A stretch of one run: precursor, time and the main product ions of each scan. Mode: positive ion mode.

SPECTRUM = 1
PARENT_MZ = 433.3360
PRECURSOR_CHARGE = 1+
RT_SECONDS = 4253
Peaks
1. 95.087 10
2. 97.102 8
3. 98.985 100
4. 109.102 6
5. 111.118 4
6. 123.118 7
7. 147.119 13
8. 149.025 73
9. 195.035 3
10. 208.956 6
11. 210.952 12
12. 245.000 20
13. 256.077 3
14. 312.161 3
15. 321.031 8
16. 361.019 3
17. 377.095 14
18. 415.436 8
//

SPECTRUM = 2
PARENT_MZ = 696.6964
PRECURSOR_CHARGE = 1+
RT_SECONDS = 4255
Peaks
1. 156.108 3
2. 255.139 5
3. 269.229 5
4. 283.245 5
5. 297.224 54
6. 311.246 9
7. 325.315 67
8. 412.368 87
9. 423.450 6
10. 440.425 100
11. 465.494 2
12. 468.558 2
13. 507.675 3
14. 660.861 4
15. 678.727 82
16. 679.702 16
//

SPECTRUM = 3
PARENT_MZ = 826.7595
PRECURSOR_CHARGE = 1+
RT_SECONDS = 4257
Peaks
1. 95.087 11
2. 115.077 5
3. 131.129 5
4. 135.116 5
5. 143.052 5
6. 144.901 5
7. 183.951 5
8. 184.075 100
9. 185.081 7
10. 189.204 5
11. 218.185 5
12. 329.262 5
13. 404.863 5
14. 505.601 6
15. 593.109 5
16. 663.634 6
17. 773.551 13
18. 794.292 5
//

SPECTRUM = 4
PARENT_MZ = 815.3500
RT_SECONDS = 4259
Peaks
1. 183.988 100
2. 184.999 16
3. 194.951 21
4. 796.764 26
5. 797.790 22
6. 798.758 3
//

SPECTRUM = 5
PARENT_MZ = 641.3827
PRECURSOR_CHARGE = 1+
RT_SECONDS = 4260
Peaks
1. 195.000 100
2. 267.232 6
3. 283.351 6
4. 339.858 5
5. 389.325 23
6. 405.311 5
7. 407.372 6
8. 452.542 4
9. 480.554 10
10. 487.497 4
11. 509.529 5
12. 521.078 6
13. 583.547 4
14. 585.068 7
15. 605.760 6
16. 622.696 18
17. 623.657 35
18. 624.545 21
//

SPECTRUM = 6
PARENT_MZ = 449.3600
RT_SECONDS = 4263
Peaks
1. 85.105 42
2. 100.137 16
3. 141.149 100
4. 142.133 76
5. 143.147 19
6. 149.043 11
7. 150.150 6
8. 289.139 31
9. 290.199 76
10. 291.226 80
11. 307.266 7
12. 308.212 33
13. 309.181 55
14. 389.121 12
15. 393.339 9
16. 413.503 11
17. 431.353 99
18. 432.345 15
//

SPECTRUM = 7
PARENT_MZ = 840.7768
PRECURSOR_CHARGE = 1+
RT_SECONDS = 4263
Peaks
1. 184.075 44
2. 451.457 5
3. 479.481 2
4. 521.268 2
5. 522.268 7
6. 523.265 13
7. 551.297 5
8. 762.521 2
9. 763.515 37
10. 774.553 4
11. 775.551 100
12. 781.531 5
//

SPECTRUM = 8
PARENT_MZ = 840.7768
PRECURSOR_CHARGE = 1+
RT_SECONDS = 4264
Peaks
1. 399.367 4
2. 427.473 5
3. 479.711 5
4. 567.644 3
5. 707.672 3
6. 721.832 3
7. 735.792 4
8. 762.803 6
9. 763.645 48
10. 775.756 5
11. 777.954 4
12. 781.572 3
13. 792.829 10
14. 793.683 100
15. 794.613 4
16. 822.070 5
17. 822.939 13
18. 823.888 9
//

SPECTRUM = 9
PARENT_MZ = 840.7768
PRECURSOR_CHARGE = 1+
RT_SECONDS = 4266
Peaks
1. 399.291 4
2. 423.480 3
3. 427.406 4
4. 451.469 7
5. 455.416 4
6. 479.666 5
7. 567.612 3
8. 707.818 4
9. 735.761 3
10. 762.599 4
11. 763.582 52
12. 775.735 4
13. 793.620 100
14. 794.759 4
15. 805.920 6
16. 822.013 3
17. 823.105 14
18. 823.851 11
//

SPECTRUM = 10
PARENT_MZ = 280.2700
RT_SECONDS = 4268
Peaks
1. 95.087 5
2. 109.102 6
3. 114.093 4
4. 123.118 5
5. 128.108 5
6. 135.118 3
7. 137.134 4
8. 142.124 4
9. 149.134 4
10. 151.150 4
11. 156.140 3
12. 163.150 3
13. 165.166 5
14. 170.156 3
15. 179.181 4
16. 245.229 33
17. 263.240 55
18. 280.267 100
//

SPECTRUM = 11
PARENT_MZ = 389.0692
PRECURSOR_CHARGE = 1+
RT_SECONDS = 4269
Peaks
1. 109.103 70
2. 119.087 100
3. 180.939 59
4. 217.867 67
5. 230.096 62
6. 307.772 64
7. 312.088 86
8. 334.774 66
//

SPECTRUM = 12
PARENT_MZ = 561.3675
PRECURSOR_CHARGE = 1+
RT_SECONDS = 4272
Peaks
1. 152.941 3
2. 221.240 4
3. 289.127 4
4. 425.236 6
5. 437.692 6
6. 448.488 4
7. 451.365 4
8. 463.481 4
9. 477.569 4
10. 489.368 4
11. 493.340 100
12. 494.336 11
13. 501.347 5
14. 511.591 13
15. 525.584 7
16. 542.685 5
17. 543.556 56
18. 544.569 12
//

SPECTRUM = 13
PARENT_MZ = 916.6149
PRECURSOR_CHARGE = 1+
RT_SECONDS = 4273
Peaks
1. 477.530 4
2. 646.561 3
3. 710.605 3
4. 749.664 14
5. 821.634 38
6. 828.939 3
7. 833.646 11
8. 838.869 3
9. 839.726 15
10. 851.648 100
11. 863.711 33
12. 869.405 3
13. 871.735 4
14. 875.710 3
15. 881.549 76
16. 882.314 4
17. 898.809 23
18. 899.703 9
//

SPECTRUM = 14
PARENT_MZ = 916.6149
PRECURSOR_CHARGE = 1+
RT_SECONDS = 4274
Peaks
1. 309.324 10
2. 631.183 3
3. 645.688 3
4. 749.643 6
5. 821.566 39
6. 833.526 13
7. 839.641 11
8. 851.587 100
9. 853.482 2
10. 855.786 4
11. 856.742 2
12. 863.128 3
13. 863.770 25
14. 881.562 77
15. 882.710 4
16. 883.580 4
17. 898.916 22
18. 899.786 6
//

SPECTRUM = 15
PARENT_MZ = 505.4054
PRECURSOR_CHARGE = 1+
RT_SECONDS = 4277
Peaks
1. 94.899 50
2. 102.863 46
3. 108.046 100
4. 176.863 45
5. 212.029 46
6. 280.015 46
7. 295.775 45
8. 331.847 59
9. 340.968 44
10. 376.178 51
11. 389.249 48
12. 444.666 46
//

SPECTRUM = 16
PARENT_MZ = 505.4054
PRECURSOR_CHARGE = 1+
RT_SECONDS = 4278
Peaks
1. 147.055 8
2. 150.924 6
3. 241.160 5
4. 253.221 12
5. 281.322 13
6. 316.317 6
7. 352.344 5
8. 433.474 14
9. 445.452 10
10. 447.543 6
11. 461.696 8
12. 463.260 5
13. 477.144 7
14. 478.334 5
15. 486.754 9
16. 487.537 97
17. 488.443 100
18. 492.136 5
//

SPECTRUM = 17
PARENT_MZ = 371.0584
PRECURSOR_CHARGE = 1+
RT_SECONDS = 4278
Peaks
1. 195.027 22
2. 203.145 2
3. 237.091 2
4. 259.193 4
5. 268.889 4
6. 294.981 12
7. 311.012 8
8. 329.031 100
9. 329.813 3
10. 353.079 19
11. 355.103 14
//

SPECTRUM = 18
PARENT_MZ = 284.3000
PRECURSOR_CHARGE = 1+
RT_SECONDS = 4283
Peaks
1. 102.121 3
2. 116.115 3
3. 125.123 3
4. 158.140 9
5. 166.158 4
6. 170.161 3
7. 171.213 4
8. 214.199 3
9. 224.180 4
10. 228.237 3
11. 247.247 6
12. 248.217 21
13. 249.194 51
14. 252.207 3
15. 256.197 13
16. 265.254 3
17. 266.225 54
18. 267.204 100
//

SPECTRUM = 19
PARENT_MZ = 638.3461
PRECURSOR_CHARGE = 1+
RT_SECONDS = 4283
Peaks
1. 337.027 4
2. 338.030 2
3. 393.090 9
4. 394.094 7
5. 470.128 2
6. 525.184 9
7. 526.188 26
8. 581.247 14
9. 582.251 100
//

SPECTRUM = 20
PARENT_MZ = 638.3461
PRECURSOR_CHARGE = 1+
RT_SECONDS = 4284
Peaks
1. 526.284 4
2. 581.280 17
3. 582.304 100
4. 583.292 3
5. 619.635 4
6. 620.683 4
7. 621.455 12
//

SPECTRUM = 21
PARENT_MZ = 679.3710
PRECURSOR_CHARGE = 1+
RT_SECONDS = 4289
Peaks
1. 241.245 17
2. 291.193 17
3. 296.176 16
4. 369.342 21
5. 437.395 16
6. 469.520 22
7. 471.497 14
8. 477.304 15
9. 496.580 17
10. 512.221 19
11. 607.652 16
12. 623.470 55
13. 633.798 15
14. 642.706 16
15. 643.664 17
16. 660.823 70
17. 661.695 100
18. 662.602 65
//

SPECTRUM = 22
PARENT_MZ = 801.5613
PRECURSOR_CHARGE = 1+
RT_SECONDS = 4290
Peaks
1. 125.002 2
2. 184.075 100
3. 185.079 3
4. 195.038 4
5. 219.176 20
//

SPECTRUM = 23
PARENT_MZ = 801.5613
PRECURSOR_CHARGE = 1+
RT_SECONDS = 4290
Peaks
1. 184.008 11
2. 203.085 6
3. 219.146 100
4. 219.981 3
5. 504.191 3
6. 548.508 3
7. 560.344 4
8. 616.110 3
9. 728.489 10
10. 783.087 8
11. 784.010 30
12. 784.650 17
//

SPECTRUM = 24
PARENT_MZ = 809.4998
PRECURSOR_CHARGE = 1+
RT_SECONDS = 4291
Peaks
1. 319.339 2
2. 340.031 21
3. 417.473 59
4. 434.847 9
5. 435.512 100
6. 436.124 4
7. 537.654 4
8. 538.647 3
9. 749.678 3
10. 750.682 4
11. 790.815 4
12. 792.338 29
//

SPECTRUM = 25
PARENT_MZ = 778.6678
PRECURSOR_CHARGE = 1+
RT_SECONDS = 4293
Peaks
1. 731.642 4
2. 743.671 100
3. 744.668 4
4. 760.739 11
5. 761.658 16
//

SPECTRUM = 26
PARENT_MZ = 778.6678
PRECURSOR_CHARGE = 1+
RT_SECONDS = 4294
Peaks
1. 731.746 4
2. 742.874 7
3. 743.715 100
4. 760.697 12
5. 761.720 19
//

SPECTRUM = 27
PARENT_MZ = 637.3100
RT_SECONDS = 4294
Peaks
1. 268.303 2
2. 393.091 7
3. 525.185 22
4. 581.249 100
5. 637.311 30
//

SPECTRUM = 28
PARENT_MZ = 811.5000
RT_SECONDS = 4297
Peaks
1. 184.073 22
2. 340.030 11
3. 341.111 8
4. 342.096 13
5. 417.509 35
6. 435.465 85
7. 437.502 100
8. 537.664 14
9. 538.618 20
10. 551.671 14
11. 552.710 9
12. 733.714 6
13. 751.706 12
14. 752.682 7
15. 764.698 7
16. 793.060 23
17. 793.887 34
18. 794.638 46
//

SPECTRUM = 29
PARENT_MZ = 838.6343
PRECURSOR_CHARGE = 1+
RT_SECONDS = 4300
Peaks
1. 184.075 7
2. 297.013 3
3. 299.028 4
4. 521.265 22
5. 549.297 6
6. 565.525 3
7. 761.513 37
8. 773.550 100
9. 779.524 5
//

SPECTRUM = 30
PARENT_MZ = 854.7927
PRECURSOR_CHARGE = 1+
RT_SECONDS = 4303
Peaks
1. 108.055 24
2. 109.102 22
3. 115.039 28
4. 115.076 39
5. 123.118 27
6. 133.087 25
7. 155.174 20
8. 157.125 30
9. 171.140 30
10. 184.075 100
11. 213.186 23
12. 229.279 21
13. 451.449 34
14. 474.799 24
15. 479.485 57
16. 545.613 21
17. 632.572 22
18. 658.367 21
//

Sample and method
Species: Mus musculus
Instrument: LTQ Orbitrap Velos
Preparation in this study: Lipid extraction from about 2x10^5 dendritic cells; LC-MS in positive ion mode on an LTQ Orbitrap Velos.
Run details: treatment: untreated; method: lipidomics, positive mode, LTQ Orbitrap Velos; material: dendritic cells; time: 0 h
Project: Mouse dendritic cell lipidome response to wild-type West Nile virus (WNV-NY)
Keywords: omics, proteomics, West Nile virus
